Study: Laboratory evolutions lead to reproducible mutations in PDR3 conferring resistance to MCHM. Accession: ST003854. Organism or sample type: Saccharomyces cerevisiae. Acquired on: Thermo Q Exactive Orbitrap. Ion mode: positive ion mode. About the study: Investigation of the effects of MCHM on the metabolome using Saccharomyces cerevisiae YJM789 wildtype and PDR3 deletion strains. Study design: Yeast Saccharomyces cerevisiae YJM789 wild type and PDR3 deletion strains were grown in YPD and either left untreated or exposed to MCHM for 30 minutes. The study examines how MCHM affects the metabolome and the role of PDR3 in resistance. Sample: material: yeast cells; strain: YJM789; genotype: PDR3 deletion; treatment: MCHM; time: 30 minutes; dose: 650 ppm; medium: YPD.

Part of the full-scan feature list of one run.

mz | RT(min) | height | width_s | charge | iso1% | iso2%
152.057 | 1.13 | 1.5e6 | 4 | - | - | -
100.012 | 1.13 | 8.6e5 | 25 | - | - | -
226.012 | 1.13 | 6.6e5 | 26 | - | - | -
91.006 | 1.13 | 6.4e5 | 27 | - | - | -
90.507 | 1.13 | 6.1e5 | 14 | - | - | -
320.097 | 1.13 | 5.1e5 | 3 | - | - | -
176.128 | 1.13 | 3.4e5 | 3 | - | - | -
181.015 | 1.13 | 3.1e5 | 22 | - | - | -
132.033 | 1.13 | 3.0e5 | 17 | - | - | -
141.984 | 1.13 | 2.6e5 | 11 | - | - | -
133.033 | 1.13 | 2.0e5 | 17 | - | - | -
344.316 | 1.13 | 1.5e5 | 15 | - | - | -
199.181 | 1.13 | 1.4e5 | 32 | - | - | -
207.018 | 1.13 | 1.4e5 | 12 | - | - | -
140.996 | 1.13 | 1.3e5 | 7 | - | - | -
272.259 | 1.13 | 1.2e5 | 11 | - | - | -
188.979 | 1.13 | 1.1e5 | 17 | - | - | -
134.530 | 1.13 | 1.0e5 | 6 | - | - | -
139.988 | 1.15 | 6.0e5 | 23 | - | - | -
393.223 | 1.15 | 5.3e5 | 5 | - | - | -
216.981 | 1.15 | 3.8e5 | 22 | - | - | -
230.077 | 1.15 | 3.7e5 | 4 | - | - | -
99.513 | 1.15 | 1.7e5 | 10 | - | - | -
114.017 | 1.15 | 1.5e5 | 16 | - | - | -
320.288 | 1.15 | 1.5e5 | 12 | - | - | -
144.957 | 1.15 | 1.3e5 | 7 | - | - | -
318.279 | 1.15 | 1.2e5 | 6 | - | - | -
165.983 | 1.15 | 1.0e5 | 6 | - | - | -
374.174 | 1.15 | 9.9e4 | 6 | - | - | -
221.186 | 1.16 | 4.5e5 | 19 | - | - | -
138.078 | 1.16 | 2.6e5 | 7 | - | - | -
202.083 | 1.16 | 2.4e5 | 6 | - | - | -
469.204 | 1.16 | 2.0e5 | 10 | - | - | -
275.278 | 1.16 | 1.2e5 | 14 | - | - | -
228.233 | 1.16 | 1.1e5 | 7 | - | - | -
258.109 | 1.17 | 2.1e6 | 4 | 1 | 9 | -
264.108 | 1.17 | 9.6e5 | 4 | 1 | 18 | -
285.083 | 1.17 | 6.7e5 | 3 | - | - | -
153.041 | 1.17 | 4.3e5 | 5 | - | - | -
277.086 | 1.17 | 3.5e5 | 5 | - | - | -
227.010 | 1.17 | 3.0e5 | 18 | - | - | -
280.091 | 1.17 | 2.9e5 | 3 | - | - | -
248.088 | 1.17 | 2.4e5 | 3 | - | - | -
527.246 | 1.17 | 2.0e5 | 8 | - | - | -
215.151 | 1.17 | 2.0e5 | 24 | - | - | -
172.976 | 1.17 | 1.3e5 | 22 | - | - | -
200.238 | 1.17 | 1.1e5 | 11 | - | - | -
158.097 | 1.17 | 9.8e4 | 9 | - | - | -
245.077 | 1.19 | 1.3e6 | 3 | - | - | -
244.093 | 1.19 | 1.0e6 | 6 | - | - | -
314.085 | 1.19 | 9.5e5 | 5 | - | - | -
425.192 | 1.19 | 4.3e5 | 3 | - | - | -
276.119 | 1.19 | 3.7e5 | 4 | - | - | -
256.082 | 1.19 | 3.3e5 | 6 | - | - | -
359.156 | 1.19 | 2.7e5 | 3 | - | - | -
223.989 | 1.19 | 2.6e5 | 30 | - | - | -
238.071 | 1.19 | 2.4e5 | 4 | - | - | -
140.986 | 1.19 | 1.5e5 | 14 | - | - | -
156.991 | 1.19 | 1.3e5 | 21 | - | - | -
97.065 | 1.19 | 8.9e4 | 10 | - | - | -
175.087 | 1.20 | 1.4e6 | 9 | 1 | 11 | -
391.208 | 1.20 | 1.2e6 | 3 | - | - | -
379.208 | 1.20 | 4.5e5 | 2 | - | - | -
145.109 | 1.20 | 3.9e5 | 27 | - | - | -
211.144 | 1.20 | 3.5e5 | 19 | - | - | -
336.067 | 1.20 | 3.1e5 | 6 | - | - | -
316.114 | 1.20 | 1.6e5 | 3 | - | - | -
300.290 | 1.20 | 1.5e5 | 14 | - | - | -
130.065 | 1.20 | 1.2e5 | 22 | - | - | -
217.980 | 1.20 | 1.2e5 | 18 | - | - | -
89.071 | 1.20 | 9.2e4 | 4 | - | - | -
145.170 | 1.21 | 7.2e5 | 30 | - | - | -
117.139 | 1.21 | 2.2e5 | 18 | - | - | -
222.098 | 1.21 | 1.6e5 | 5 | - | - | -
125.083 | 1.21 | 1.2e5 | 14 | - | - | -
132.045 | 1.21 | 1.0e5 | 3 | - | - | -
244.206 | 1.21 | 9.8e4 | 7 | - | - | -
432.280 | 1.21 | 9.7e4 | 7 | - | - | -
146.154 | 1.21 | 8.8e4 | 4 | - | - | -
384.115 | 1.23 | 2.1e6 | 3 | - | - | -
138.055 | 1.23 | 8.5e5 | 6 | - | - | -
456.209 | 1.23 | 3.4e5 | 3 | - | - | -
90.977 | 1.23 | 3.0e5 | 14 | - | - | -
583.308 | 1.23 | 2.6e5 | 3 | - | - | -
198.160 | 1.23 | 2.5e5 | 14 | - | - | -
83.072 | 1.23 | 2.1e5 | 18 | - | - | -
83.050 | 1.23 | 2.1e5 | 18 | - | - | -
201.984 | 1.23 | 2.0e5 | 7 | - | - | -
106.951 | 1.23 | 1.6e5 | 8 | - | - | -
189.980 | 1.23 | 1.6e5 | 14 | - | - | -
74.099 | 1.23 | 1.5e5 | 8 | - | - | -
525.303 | 1.23 | 1.5e5 | 16 | - | - | -
182.191 | 1.23 | 1.2e5 | 14 | - | - | -
579.387 | 1.23 | 1.1e5 | 9 | - | - | -
164.107 | 1.23 | 8.9e4 | 7 | - | - | -
263.139 | 1.24 | 1.1e6 | 6 | 1 | 14 | -
182.082 | 1.24 | 8.2e5 | 7 | - | - | -
150.078 | 1.24 | 4.3e5 | 6 | - | - | -
241.101 | 1.24 | 1.7e5 | 6 | - | - | -
112.051 | 1.24 | 1.4e5 | 49 | - | - | -
